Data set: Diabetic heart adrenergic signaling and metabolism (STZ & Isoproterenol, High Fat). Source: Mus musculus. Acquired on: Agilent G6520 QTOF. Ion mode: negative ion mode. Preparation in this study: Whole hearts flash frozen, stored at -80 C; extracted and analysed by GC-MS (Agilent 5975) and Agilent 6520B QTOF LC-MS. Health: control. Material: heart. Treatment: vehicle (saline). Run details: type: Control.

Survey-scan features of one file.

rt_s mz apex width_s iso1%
585 334.882 1.7e3 21 -
586 286.879 2.8e3 24 -
586 246.968 2.1e3 36 -
586 164.970 1.8e3 33 -
586 344.836 1.4e3 24 -
586 499.841 8.9e2 16 -
587 294.891 3.5e3 20 -
587 125.002 2.8e3 19 -
587 287.918 2.6e3 28 -
587 352.848 2.2e3 23 -
587 347.875 1.8e3 23 -
587 544.248 1.7e3 22 35
587 327.217 1.1e3 59 -
587 166.002 9.5e2 10 -
587 506.815 9.3e2 15 -
587 451.837 8.8e2 19 -
587 364.798 8.5e2 9 -
588 162.951 2.5e3 24 -
588 289.922 1.5e3 14 -
588 156.947 1.4e3 36 -
588 392.840 1.4e3 17 -
588 74.020 1.4e3 22 -
588 522.262 1.0e3 13 -
588 251.022 9.8e2 17 -
588 385.866 9.6e2 23 -
588 268.917 9.3e2 11 -
588 223.957 8.0e2 20 -
589 345.875 1.7e3 26 -
589 400.853 1.6e3 23 -
589 864.546 1.2e3 69 -
589 208.010 1.2e3 19 -
589 251.019 1.0e3 13 -
589 186.028 8.8e2 21 -
589 337.931 8.4e2 10 -
589 328.957 8.4e2 14 -
590 306.840 1.7e3 25 -
590 231.971 1.4e3 18 -
590 138.935 9.9e2 23 -
590 231.049 9.0e2 13 -
591 180.918 3.5e3 29 -
591 256.224 1.6e3 52 -
591 270.931 1.4e3 32 -
591 346.834 1.0e3 25 -
592 304.845 2.4e3 27 -
592 188.990 1.9e3 7 -
593 967.513 1.9e3 49 -
593 387.869 1.1e3 23 -
593 222.922 1.1e3 26 -
594 410.805 1.5e3 21 -
594 907.502 1.4e3 42 -
594 364.798 9.1e2 11 -
594 388.909 8.1e2 7 -
595 161.985 2.0e3 22 -
595 405.834 8.6e2 20 -
596 304.842 2.3e3 23 -
596 240.871 1.8e3 33 -
597 176.035 3.9e3 28 -
597 198.882 3.3e3 37 -
597 238.874 2.5e3 33 -
597 210.975 1.1e3 18 -
598 153.019 3.7e3 19 -
598 198.949 1.2e3 23 -
598 362.801 1.1e3 28 -
598 118.963 9.7e2 57 -
598 298.828 9.2e2 21 -
598 142.014 8.0e2 31 -
599 233.992 1.2e3 21 -
599 296.830 9.1e2 21 -
599 278.030 8.7e2 12 -
600 258.836 3.3e3 24 -
600 326.097 1.3e3 31 -
600 520.246 1.1e3 10 -
600 422.753 9.4e2 17 -
600 908.510 8.0e2 39 -
601 790.499 1.3e3 41 -
601 260.834 1.1e3 22 -
601 636.189 8.4e2 59 -
601 137.028 8.0e2 11 -
602 256.840 3.5e3 23 -
602 301.046 9.1e2 20 -
603 200.880 2.4e3 30 -
603 190.992 1.1e3 21 -
604 316.793 1.2e3 23 -
605 820.452 1.3e3 10 -
605 890.519 1.2e3 32 -
605 314.796 9.2e2 24 -
606 113.029 3.3e3 29 -
606 188.995 3.1e3 25 -
606 114.014 2.4e3 26 -
606 247.031 1.7e3 8 -
606 968.511 1.2e3 40 -
606 519.090 1.1e3 45 -
607 132.912 1.3e3 26 -
607 152.928 1.0e3 48 -
607 747.479 8.8e2 57 55
608 357.825 1.3e3 32 -
609 421.210 2.3e3 38 -
609 252.820 1.0e3 26 -
609 249.024 9.5e2 7 -
610 248.826 1.4e3 24 -
610 132.041 1.0e3 25 -
610 658.559 8.6e2 10 -
611 214.033 3.2e3 28 -
611 250.823 1.7e3 21 -
611 872.528 8.7e2 18 51
612 212.010 4.2e3 29 -
612 110.066 1.4e3 35 -
612 835.505 8.7e2 38 -
612 422.212 8.0e2 33 -
613 443.114 2.2e3 29 -
613 325.018 1.4e3 14 -
613 271.992 1.1e3 21 -
613 137.027 1.1e3 25 -
613 889.523 8.9e2 25 -
613 793.530 8.3e2 27 -
613 359.822 8.1e2 32 -
614 911.533 4.0e3 37 54
614 819.547 8.9e2 32 -
615 441.115 4.3e3 30 -
615 181.999 2.1e3 13 -
615 360.110 1.5e3 11 -
615 367.227 1.2e3 23 -
615 187.096 9.0e2 9 -
615 253.206 8.0e2 21 -
616 635.187 1.3e3 84 -
617 124.997 1.2e3 15 -
617 355.827 1.2e3 32 -
617 1002.434 8.7e2 34 -
618 96.916 1.1e3 24 -
619 134.888 4.2e3 36 -
619 247.030 2.7e3 27 -
619 818.543 1.6e3 199 -
619 215.024 1.6e3 14 -
619 775.522 1.1e3 34 -
619 211.081 9.5e2 13 -
619 444.114 9.3e2 15 -
619 703.476 9.1e2 20 -
619 1044.404 8.6e2 22 -
620 945.476 2.2e3 37 -
620 442.118 1.8e3 26 -
620 136.885 1.7e3 36 -
620 211.085 1.4e3 13 -
620 324.748 1.2e3 17 -
620 209.013 1.1e3 12 -
620 160.833 9.4e2 22 -
620 598.478 8.7e2 11 -
620 163.017 8.0e2 10 -
621 328.743 1.8e3 21 34
621 1001.434 1.6e3 32 -
621 959.945 1.4e3 198 -
621 562.569 1.4e3 16 -
621 846.464 9.9e2 15 -
621 251.093 8.5e2 18 -
622 152.875 4.3e3 27 -
622 699.452 4.2e3 24 52
622 154.872 1.7e3 28 -
622 135.023 1.6e3 12 -
622 267.065 1.2e3 11 -
622 558.573 1.1e3 18 -
622 198.945 1.0e3 13 -
622 301.036 8.8e2 9 -
622 330.739 8.8e2 13 -
622 930.490 8.3e2 26 -
623 926.490 2.9e3 26 -
623 312.895 2.1e3 13 31
623 984.449 1.6e3 18 49
623 442.660 1.5e3 17 -
623 249.023 1.5e3 14 -
623 325.021 1.4e3 19 -
623 500.616 1.4e3 18 -
623 946.478 1.1e3 31 -
623 386.699 1.0e3 16 -
624 150.878 4.2e3 29 -
624 272.783 2.5e3 17 -
624 210.831 1.8e3 21 -
624 174.073 8.9e2 5 -
625 326.745 2.4e3 18 -
625 444.657 1.8e3 15 -
625 213.044 1.6e3 7 -
625 345.075 1.2e3 23 -
625 210.920 9.8e2 18 -
625 1061.388 8.1e2 26 58
626 258.909 4.0e3 13 -
626 232.109 3.2e3 9 -
626 203.004 2.2e3 8 -
626 820.449 2.1e3 17 54
626 172.949 1.8e3 22 -
626 208.835 1.6e3 18 -
626 927.494 1.5e3 27 -
626 154.936 1.5e3 15 -
626 560.571 1.3e3 18 -
626 446.655 1.2e3 19 -
626 330.911 1.0e3 7 -
626 212.827 1.0e3 13 -
626 384.702 1.0e3 16 -
626 257.914 9.0e2 12 -
627 928.489 2.2e3 27 62
627 208.924 2.1e3 14 -
627 502.613 1.9e3 16 -
627 395.085 1.7e3 12 -
627 160.053 1.4e3 8 -
627 162.830 8.3e2 22 -
628 253.037 1.6e3 7 -
628 1003.432 1.3e3 29 61
628 846.457 1.0e3 5 -
628 130.077 9.7e2 9 -
628 227.043 8.4e2 14 -
629 283.056 2.6e3 9 16
629 195.034 2.3e3 15 -
629 982.535 1.6e3 6 -
629 144.038 1.3e3 6 -
629 197.798 1.0e3 34 -
630 269.966 1.6e3 8 -
630 147.048 1.2e3 8 -
631 316.794 1.0e3 8 -
632 256.840 3.5e3 25 -
632 258.836 2.6e3 30 -
632 243.058 2.3e3 9 -
632 200.880 2.3e3 36 -
632 260.833 1.1e3 12 -
632 314.798 9.2e2 7 -
633 198.883 3.5e3 36 -
633 167.030 1.8e3 7 -
633 298.829 9.9e2 24 -
633 422.756 9.1e2 17 -
633 405.142 8.8e2 30 -
634 410.805 1.6e3 25 -
634 364.799 1.2e3 19 -
634 412.800 1.1e3 22 -
634 864.550 9.0e2 9 -
635 286.879 2.3e3 30 -
635 352.849 2.0e3 27 -
635 240.871 1.7e3 35 23
635 344.836 1.6e3 26 -
635 968.521 1.3e3 89 -
635 182.915 1.2e3 34 -
635 346.832 1.2e3 16 -
635 392.840 1.1e3 10 -
635 298.971 9.2e2 10 -
635 296.832 8.5e2 24 -
636 180.918 3.0e3 52 -
636 304.844 2.4e3 30 -
636 294.891 1.7e3 33 -
636 364.796 1.2e3 11 -
636 257.053 1.0e3 7 -
636 362.803 1.0e3 32 -
637 150.991 3.4e3 14 -
637 172.014 1.4e3 11 -
637 232.989 1.2e3 20 -
637 288.876 1.0e3 30 -
637 306.992 9.7e2 9 -
637 400.853 9.4e2 33 -
637 180.994 8.5e2 8 -
637 334.884 8.3e2 8 -
638 87.003 4.1e3 13 -
638 206.985 1.4e3 7 -
638 256.950 8.8e2 12 -
639 129.011 3.9e3 20 -
639 923.590 3.5e3 13 38
639 216.962 2.9e3 15 -
639 238.874 2.7e3 37 -
639 208.949 1.8e3 13 -
639 166.943 1.1e3 14 -
639 397.059 1.0e3 8 -
639 169.000 9.2e2 14 -
639 806.201 8.5e2 11 -
639 404.788 8.3e2 16 -
640 190.984 1.7e3 12 -
640 244.990 1.6e3 10 -
640 130.045 1.5e3 11 -
640 997.528 1.2e3 14 56
640 257.058 9.4e2 11 -
641 293.022 4.0e3 8 -
641 168.956 2.4e3 15 -
641 214.037 2.1e3 16 -
641 206.982 1.3e3 7 -
641 144.961 1.2e3 14 -
641 313.039 9.1e2 8 -
641 214.946 9.0e2 12 -
641 420.761 8.2e2 15 -
641 160.035 8.1e2 11 -
642 143.044 1.6e3 14 -
642 72.988 8.6e2 14 -
643 222.002 1.5e3 14 -
644 103.034 1.1e3 7 -
645 306.841 1.6e3 29 -
645 200.050 1.4e3 9 -
645 135.038 9.5e2 6 -
646 217.041 1.8e3 7 -
647 279.056 3.4e3 5 -
647 137.028 2.0e3 11 -
647 270.962 1.5e3 15 -
647 286.052 9.9e2 6 -
647 195.035 9.4e2 14 -
648 287.047 2.8e3 10 -
648 228.921 2.6e3 37 -
648 983.537 2.2e3 6 59
648 908.509 9.9e2 79 -
648 784.470 8.0e2 73 46
649 164.970 1.4e3 30 -
649 134.039 1.1e3 17 -
649 222.926 9.9e2 29 -
649 262.861 9.0e2 29 -
650 174.009 2.2e3 9 -
650 302.044 1.5e3 8 -
650 162.952 1.5e3 22 -
650 190.042 1.2e3 7 -
651 150.015 3.1e3 10 -
651 967.519 2.1e3 72 -
651 846.464 1.0e3 38 46
651 99.002 8.1e2 9 -
653 878.561 1.5e3 13 59
654 116.029 9.7e2 17 -
654 890.522 8.8e2 50 -
654 74.020 8.0e2 12 -
655 160.053 1.7e3 10 -
655 204.959 9.3e2 31 -
656 181.001 1.2e3 23 -
657 256.066 1.8e3 12 -
657 907.501 1.5e3 60 -
657 233.035 8.2e2 15 -
658 240.075 4.4e3 9 -
658 244.089 3.2e3 12 -
658 316.108 3.1e3 11 22
658 400.041 1.5e3 12 -
658 103.034 1.4e3 11 -
658 451.163 1.4e3 13 -
658 558.345 1.2e3 11 55
658 200.055 8.3e2 11 -
659 321.068 4.0e3 13 -
659 549.156 3.4e3 8 -
659 239.104 3.1e3 16 -
659 437.188 2.8e3 4 -
659 444.188 1.9e3 8 -
659 548.157 1.8e3 8 -
659 446.180 1.7e3 9 -
659 304.054 1.5e3 11 -
659 300.026 1.1e3 9 -
659 187.098 1.0e3 14 -
659 336.004 9.2e2 11 -
659 243.092 8.9e2 9 -
660 226.079 4.2e3 10 13
660 300.092 2.2e3 11 -
660 298.031 1.8e3 12 -
660 262.058 1.4e3 10 -
660 225.082 1.4e3 6 -
660 373.110 1.0e3 6 -
660 172.071 9.8e2 9 -
660 632.231 9.6e2 11 -
661 147.077 1.1e3 9 -
661 352.847 9.3e2 20 -
661 1112.612 8.6e2 13 45
663 136.884 8.4e2 21 -
664 895.565 3.1e3 146 -
664 405.141 1.3e3 76 -
664 253.205 8.1e2 35 -
666 217.108 1.2e3 11 -
667 405.144 1.2e3 20 -
667 819.547 8.7e2 104 -
668 198.951 1.0e3 22 -
668 136.886 9.2e2 13 -
669 185.985 3.7e3 10 -
669 255.969 1.2e3 10 -
670 207.965 2.3e3 10 -
670 187.982 1.7e3 8 -
670 209.964 8.5e2 10 -
671 111.011 1.1e3 13 -
672 190.000 1.2e3 8 -
672 182.913 9.3e2 12 -
673 421.215 1.2e3 10 -
673 775.519 1.1e3 80 -
673 197.797 1.0e3 19 -
673 835.502 9.4e2 15 -
673 204.961 8.8e2 7 -
675 451.075 9.7e2 37 -
675 773.488 8.4e2 91 -
677 991.922 8.3e2 79 -
679 421.210 1.4e3 59 -
679 790.507 1.3e3 170 31
680 307.101 1.5e3 13 -
681 469.085 1.8e3 29 -
681 176.040 1.1e3 8 -
681 635.188 1.0e3 60 -
682 864.546 1.4e3 63 53
682 345.076 8.6e2 22 -
683 896.565 1.1e3 56 -
684 443.116 1.2e3 30 -
684 832.552 8.9e2 59 -
686 195.077 2.1e3 24 -
686 136.884 1.1e3 23 -
688 146.039 2.1e3 11 -
688 178.050 1.0e3 27 -
689 178.052 1.4e3 16 -
690 238.877 8.3e2 17 -
692 231.052 2.3e3 26 -
692 195.801 1.0e3 30 -
692 442.121 8.8e2 31 -
692 325.017 8.3e2 24 -
692 865.545 8.1e2 14 -
693 862.525 1.5e3 69 -
